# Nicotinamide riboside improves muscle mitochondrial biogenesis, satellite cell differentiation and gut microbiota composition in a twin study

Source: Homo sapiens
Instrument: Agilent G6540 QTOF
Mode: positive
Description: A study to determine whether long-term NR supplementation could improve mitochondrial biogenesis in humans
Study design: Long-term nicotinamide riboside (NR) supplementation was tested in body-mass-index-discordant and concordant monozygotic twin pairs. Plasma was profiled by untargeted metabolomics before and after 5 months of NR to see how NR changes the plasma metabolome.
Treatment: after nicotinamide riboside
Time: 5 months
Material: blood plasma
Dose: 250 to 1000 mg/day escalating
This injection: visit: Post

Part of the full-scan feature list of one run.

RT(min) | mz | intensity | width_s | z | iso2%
1.74 | 485.358 | 9.4e2 | 3 | - | -
1.74 | 289.292 | 5.9e2 | 12 | - | -
1.74 | 267.135 | 5.1e2 | 3 | - | -
1.74 | 224.128 | 4.8e2 | 9 | - | -
1.74 | 132.064 | 3.8e2 | 9 | - | -
1.75 | 384.347 | 1.6e3 | 45 | - | -
1.75 | 242.222 | 6.3e2 | 10 | - | -
1.75 | 257.223 | 5.9e2 | 24 | - | -
1.75 | 398.372 | 5.3e2 | 10 | - | -
1.75 | 208.170 | 5.2e2 | 3 | - | -
1.76 | 239.149 | 9.0e2 | 22 | - | -
1.76 | 364.141 | 7.5e2 | 4 | - | -
1.76 | 708.501 | 5.5e2 | 9 | - | -
1.76 | 354.335 | 4.7e2 | 11 | - | -
1.76 | 283.138 | 4.6e2 | 5 | - | -
1.76 | 429.340 | 4.3e2 | 5 | - | -
1.76 | 210.158 | 3.9e2 | 5 | - | -
1.77 | 336.314 | 1.2e3 | 6 | - | -
1.77 | 524.273 | 8.5e2 | 4 | - | -
1.77 | 372.273 | 5.9e2 | 8 | - | -
1.77 | 162.127 | 5.4e2 | 13 | - | -
1.77 | 568.341 | 4.3e2 | 4 | - | -
1.77 | 156.114 | 3.9e2 | 6 | - | -
1.78 | 166.073 | 1.8e3 | 3 | - | -
1.78 | 221.092 | 1.1e3 | 4 | - | -
1.78 | 534.314 | 8.4e2 | 4 | - | -
1.78 | 265.082 | 8.4e2 | 3 | - | -
1.78 | 266.222 | 8.2e2 | 6 | - | -
1.78 | 358.093 | 7.4e2 | 9 | - | -
1.78 | 440.383 | 6.5e2 | 15 | - | -
1.78 | 462.261 | 6.4e2 | 8 | - | -
1.78 | 213.142 | 6.1e2 | 8 | - | -
1.78 | 513.239 | 5.4e2 | 2 | - | -
1.78 | 732.552 | 4.3e2 | 7 | - | -
1.78 | 688.514 | 4.1e2 | 4 | - | -
1.79 | 482.324 | 1.8e3 | 5 | 1 | -
1.79 | 504.306 | 9.0e2 | 6 | - | -
1.79 | 460.280 | 7.7e2 | 4 | - | -
1.79 | 191.082 | 6.5e2 | 2 | - | -
1.79 | 562.346 | 5.4e2 | 4 | - | -
1.79 | 234.098 | 4.2e2 | 6 | - | -
1.81 | 227.170 | 1.1e3 | 15 | - | -
1.81 | 340.175 | 1.1e3 | 4 | - | -
1.81 | 157.133 | 5.6e2 | 29 | - | -
1.82 | 302.197 | 1.1e3 | 9 | - | -
1.82 | 90.935 | 6.5e2 | 7 | - | -
1.83 | 279.171 | 9.1e2 | 7 | - | -
1.83 | 195.148 | 5.9e2 | 15 | - | -
1.83 | 385.348 | 5.3e2 | 10 | - | -
1.83 | 195.185 | 4.8e2 | 13 | - | -
1.83 | 256.174 | 4.1e2 | 10 | - | -
1.83 | 810.597 | 4.1e2 | 23 | - | -
1.83 | 178.159 | 3.9e2 | 14 | - | -
1.84 | 378.325 | 8.8e2 | 9 | - | -
1.84 | 168.123 | 6.3e2 | 6 | - | -
1.84 | 688.522 | 5.5e2 | 5 | - | -
1.84 | 193.141 | 5.2e2 | 18 | - | -
1.84 | 186.076 | 5.2e2 | 6 | - | -
1.84 | 131.163 | 4.8e2 | 7 | - | -
1.84 | 256.263 | 4.6e2 | 17 | - | -
1.84 | 98.096 | 4.4e2 | 3 | - | -
1.84 | 531.220 | 4.2e2 | 4 | - | -
1.85 | 116.107 | 9.7e2 | 4 | - | -
1.85 | 243.288 | 8.8e2 | 12 | - | -
1.85 | 702.542 | 7.3e2 | 42 | - | -
1.85 | 612.323 | 6.5e2 | 2 | - | -
1.85 | 585.477 | 4.8e2 | 25 | - | -
1.85 | 234.099 | 4.2e2 | 2 | - | -
1.85 | 428.379 | 4.1e2 | 9 | - | -
1.86 | 59.060 | 6.5e2 | 4 | - | -
1.86 | 180.089 | 4.5e2 | 4 | - | -
1.87 | 105.954 | 1.9e3 | 35 | - | -
1.87 | 260.070 | 1.7e3 | 3 | - | -
1.87 | 322.284 | 7.3e2 | 9 | - | -
1.87 | 107.069 | 6.0e2 | 6 | - | -
1.88 | 500.274 | 1.9e3 | 4 | 1 | -
1.88 | 334.139 | 4.0e2 | 8 | - | -
1.89 | 287.172 | 1.1e3 | 3 | - | -
1.89 | 538.350 | 9.9e2 | 12 | - | -
1.89 | 139.050 | 7.5e2 | 6 | - | -
1.89 | 365.345 | 6.0e2 | 7 | - | -
1.89 | 519.326 | 5.7e2 | 5 | - | -
1.89 | 337.313 | 4.9e2 | 7 | - | -
1.89 | 251.184 | 4.8e2 | 7 | - | -
1.89 | 145.076 | 4.6e2 | 9 | - | -
1.90 | 181.073 | 2.3e3 | 3 | - | -
1.90 | 265.116 | 1.9e3 | 4 | - | -
1.90 | 100.051 | 7.4e2 | 3 | - | -
1.90 | 181.133 | 6.1e2 | 4 | - | -
1.90 | 346.131 | 5.4e2 | 9 | - | -
1.90 | 150.127 | 5.0e2 | 6 | - | -
1.90 | 562.344 | 4.8e2 | 6 | - | -
1.90 | 665.458 | 3.9e2 | 16 | - | -
1.91 | 143.154 | 1.2e3 | 5 | - | -
1.91 | 276.196 | 1.1e3 | 40 | - | -
1.91 | 170.126 | 6.4e2 | 4 | - | -
1.91 | 119.089 | 5.4e2 | 25 | - | -
1.91 | 156.114 | 4.6e2 | 6 | - | -
1.92 | 454.293 | 2.1e3 | 4 | 1 | -
1.92 | 476.277 | 1.2e3 | 4 | - | -
